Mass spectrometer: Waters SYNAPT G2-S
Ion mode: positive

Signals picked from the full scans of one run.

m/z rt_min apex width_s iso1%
250.111 3.41 3.3e3 12 -
135.045 3.41 2.9e3 25 -
423.163 3.41 2.3e3 33 17
346.223 3.47 5.3e4 15 -
221.079 3.47 1.6e4 15 -
181.087 3.47 1.4e4 23 -
135.081 3.47 8.1e3 15 -
411.200 3.47 4.6e3 15 -
345.152 3.47 4.2e3 15 -
163.076 3.47 2.8e3 15 -
455.224 3.47 2.2e3 36 -
332.243 3.55 1.6e4 20 18
462.233 3.55 1.1e4 28 25
130.051 3.55 5.3e3 16 -
225.111 3.55 4.6e3 32 -
425.141 3.55 3.2e3 16 -
129.067 3.55 3.1e3 20 -
367.136 3.55 2.9e3 16 -
147.078 3.55 2.3e3 16 -
170.061 3.60 1.9e5 16 -
115.055 3.60 8.3e3 16 -
483.147 3.68 2.4e4 16 24
302.196 3.68 2.0e4 13 -
267.122 3.68 1.5e4 16 -
359.131 3.68 9.2e3 21 -
130.065 3.68 4.4e3 25 -
307.116 3.68 3.8e3 16 -
469.178 3.68 3.7e3 28 -
249.111 3.68 3.3e3 20 -
209.116 3.68 3.1e3 25 -
287.131 3.68 2.3e3 13 -
231.101 3.68 2.2e3 21 -
383.131 3.74 2.6e4 16 -
207.101 3.74 4.3e3 16 -
233.117 3.82 1.0e4 12 -
137.060 3.82 5.3e3 23 -
215.107 3.82 3.2e3 36 -
251.127 3.82 3.1e3 15 -
189.091 3.82 2.7e3 23 -
387.162 3.82 2.3e3 48 -
185.115 3.88 1.3e4 16 -
425.144 3.88 6.1e3 16 27
481.131 3.88 2.7e3 16 17
407.133 3.88 2.5e3 20 24
273.076 3.93 7.3e4 23 -
354.227 3.93 9.2e3 12 -
153.019 3.93 4.0e3 25 -
265.105 4.07 6.1e3 20 15
471.184 4.07 3.5e3 21 -
326.196 4.07 2.7e3 16 -
509.162 4.15 3.3e4 20 25
197.081 4.15 2.6e4 20 -
333.131 4.15 5.0e3 28 -
364.059 4.15 2.8e3 20 -
397.147 4.21 5.6e3 25 -
130.066 4.29 2.7e4 28 -
315.129 4.29 6.1e3 12 -
369.152 4.34 1.0e6 12 15
293.147 4.34 9.7e5 16 12
271.165 4.34 3.7e5 16 -
311.149 4.34 1.1e5 12 16
130.050 4.34 7.0e4 16 -
254.139 4.34 4.6e4 20 -
129.067 4.34 3.5e4 16 -
147.077 4.34 3.3e4 16 -
385.124 4.34 3.2e4 23 -
135.117 4.34 2.8e4 12 -
265.143 4.34 2.7e4 16 -
125.097 4.34 2.3e4 16 9
107.086 4.34 1.9e4 12 -
153.128 4.34 1.6e4 23 -
247.133 4.34 1.5e4 23 -
193.121 4.34 1.3e4 12 -
283.154 4.34 1.2e4 12 -
193.062 4.34 1.2e4 12 -
328.212 4.34 1.1e4 16 15
275.128 4.34 1.1e4 23 -
253.155 4.34 1.0e4 20 -
184.057 4.34 8.5e3 12 -
400.081 4.34 8.1e3 12 -
231.138 4.34 5.0e3 16 -
118.066 4.34 4.4e3 16 -
105.070 4.34 4.2e3 16 -
249.148 4.34 4.1e3 12 -
267.121 4.34 4.0e3 16 -
226.144 4.34 3.6e3 16 -
123.081 4.34 3.6e3 20 -
403.090 4.34 3.5e3 35 -
219.138 4.34 3.5e3 28 -
223.132 4.34 3.3e3 16 -
169.059 4.34 2.9e3 20 -
163.112 4.34 2.8e3 16 -
280.087 4.34 2.6e3 20 -
185.024 4.34 2.5e3 20 -
159.117 4.34 2.3e3 16 -
143.086 4.34 2.2e3 23 -
145.102 4.34 2.2e3 20 -
201.128 4.34 2.2e3 25 -
429.173 4.40 6.1e4 12 -
445.145 4.40 7.6e3 23 -
149.133 4.40 5.4e3 15 -
223.073 4.40 3.3e3 28 -
221.078 4.40 3.1e3 23 -
195.138 4.40 2.8e3 28 -
177.128 4.40 2.2e3 15 -
449.141 4.48 5.6e3 33 -
354.227 4.54 3.5e3 20 -
369.152 4.62 7.6e5 16 15
311.149 4.62 5.6e4 16 -
293.138 4.62 3.2e4 16 -
193.062 4.62 2.5e4 13 18
135.117 4.62 2.1e4 16 -
265.143 4.62 1.6e4 13 -
107.086 4.62 1.4e4 16 -
391.134 4.62 1.2e4 28 -
193.120 4.62 1.1e4 16 -
184.057 4.62 1.1e4 16 -
286.201 4.62 1.1e4 13 20
283.154 4.62 1.0e4 20 -
400.081 4.62 8.7e3 23 -
431.122 4.62 6.5e3 28 -
291.121 4.62 6.4e3 20 -
330.227 4.62 5.8e3 16 -
231.138 4.62 4.4e3 12 -
172.976 4.62 3.7e3 16 -
310.086 4.62 3.4e3 23 -
223.133 4.62 2.9e3 16 -
163.112 4.62 2.5e3 16 -
235.133 4.62 2.2e3 25 -
205.123 4.62 2.2e3 36 -
201.127 4.62 2.2e3 23 -
328.212 4.68 5.2e3 15 -
249.074 4.81 5.7e3 12 -
121.066 4.81 2.9e3 12 -
330.228 4.87 5.0e4 12 -
193.121 4.87 2.5e3 20 -
303.086 4.95 6.7e4 13 17
267.120 4.95 2.5e4 16 12
449.178 4.95 2.4e4 13 -
501.100 4.95 2.0e4 24 23
325.068 4.95 4.9e3 16 -
203.107 4.95 3.8e3 16 -
247.133 4.95 3.7e3 24 -
209.117 4.95 3.1e3 13 -
153.019 4.95 2.7e3 24 -
177.055 4.95 2.7e3 16 -
529.029 4.95 2.5e3 20 -
286.202 5.22 2.8e6 12 14
227.128 5.22 8.5e4 12 -
308.183 5.22 1.6e4 20 -
125.097 5.22 2.9e3 20 -
195.913 5.28 3.5e3 67 -
190.934 5.28 2.5e3 64 -
223.095 5.33 3.1e3 15 -
137.988 5.33 3.0e3 205 7
363.105 5.33 2.8e3 12 -
407.130 5.33 2.5e3 15 -
463.157 5.41 1.9e5 13 19
151.076 5.41 7.0e4 13 -
247.133 5.41 2.8e4 16 -
265.143 5.41 1.3e4 20 -
240.065 5.41 1.3e4 13 7
330.228 5.41 1.0e4 12 -
229.123 5.41 6.9e3 16 -
123.081 5.41 6.0e3 16 -
485.140 5.41 4.5e3 28 -
113.964 5.47 2.7e3 229 -
425.141 5.47 2.3e3 33 18
409.147 5.55 3.7e3 21 12
361.201 5.61 4.7e3 25 -
407.168 5.61 4.2e3 15 -
529.029 5.68 7.9e4 20 -
286.202 5.68 6.3e4 12 17
130.051 5.68 4.3e3 15 -
227.128 5.68 2.6e3 32 -
328.212 5.74 6.1e3 28 -
311.147 5.74 5.3e3 16 -
247.096 5.74 4.6e3 37 -
125.097 5.74 4.1e3 16 -
267.122 5.80 2.0e4 20 -
369.152 5.80 6.5e3 15 -
207.102 5.80 4.0e3 28 -
331.228 5.88 5.9e4 17 25
303.196 5.88 5.2e4 28 -
285.185 5.88 4.0e4 17 -
565.261 5.88 4.0e4 13 29
313.216 5.88 2.1e4 13 -
349.237 5.88 1.2e4 20 -
298.202 5.88 9.4e3 13 -
271.206 5.88 8.9e3 17 -
199.149 5.88 4.9e3 25 -
423.164 5.88 4.8e3 24 -
147.117 5.88 4.0e3 20 -
341.121 5.88 3.9e3 20 -
596.191 5.88 3.8e3 13 -
159.117 5.88 3.8e3 54 17
389.229 5.88 3.7e3 22 -
245.154 5.88 3.3e3 25 -
143.086 5.88 3.2e3 17 -
128.063 5.88 2.9e3 25 -
